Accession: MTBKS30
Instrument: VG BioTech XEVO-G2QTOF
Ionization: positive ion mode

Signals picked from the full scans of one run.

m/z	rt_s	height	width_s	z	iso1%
84.044	58	5.2e2	5	-	-
82.028	82	1.1e2	5	-	-
84.046	85	1.1e2	3	-	-
84.043	86	1.7e2	11	-	-
145.025	169	8.5e1	2	-	-
303.050	235	3.0e3	4	-	-
85.028	235	6.3e1	4	-	-
304.058	236	3.5e2	5	-	-
305.055	236	7.9e1	4	-	-
287.055	246	2.0e3	3	-	-
289.063	246	8.4e1	2	-	-
449.103	246	1.4e2	2	1	17
449.119	247	9.0e1	2	-	-
287.055	252	3.5e3	4	1	12
449.113	253	1.5e2	4	-	-
422.201	314	6.6e2	2	-	-
122.028	314	6.3e2	2	-	-
171.082	314	7.1e1	8	-	-
284.171	316	4.0e1	4	-	-
1122.552	330	4.4e1	3	-	-
398.134	330	4.2e1	5	-	-
1203.455	330	4.7e2	5	1	35
1205.423	330	5.3e1	6	-	-
1201.455	331	1.7e3	7	-	-
169.085	331	1.3e3	7	-	-
485.252	331	6.8e2	7	-	-
1121.480	331	2.5e2	3	-	-
468.246	331	1.3e2	5	-	-
547.211	331	1.3e2	3	-	-
449.235	331	1.0e2	7	-	-
583.217	332	8.0e2	6	-	-
467.233	332	2.7e2	4	-	-
486.262	332	1.5e2	7	-	-
503.262	333	8.8e2	7	-	-
504.258	333	2.3e2	6	-	-
547.197	333	1.4e2	6	-	-
397.129	333	5.9e1	7	-	-
1121.503	333	4.3e2	7	-	-
1085.464	333	1.4e2	7	-	-
170.089	333	1.3e2	6	-	-
169.085	352	1.4e3	6	-	-
433.240	352	2.7e2	2	-	-
470.265	352	1.5e2	3	-	-
735.293	352	1.1e2	4	-	-
1072.498	352	7.2e1	3	-	-
569.237	353	1.5e2	3	-	-
1089.535	354	2.3e2	5	1	107
1054.480	354	1.1e2	6	-	-
569.219	354	9.7e1	4	-	-
1040.518	373	1.3e2	4	-	-
1137.455	373	1.2e2	5	-	-
453.258	373	8.3e1	4	-	-
169.085	374	3.0e2	4	-	-
1057.500	374	1.8e2	4	-	-
1138.486	374	2.1e2	5	-	-
417.248	374	1.5e2	4	-	-
551.227	374	1.1e2	6	-	-
142.121	666	2.3e2	8	-	-
149.929	699	2.1e2	9	-	-
108.905	702	5.9e1	6	-	-
147.929	765	1.4e2	3	-	-
141.956	781	1.2e2	8	-	-
97.970	787	1.1e2	9	-	-
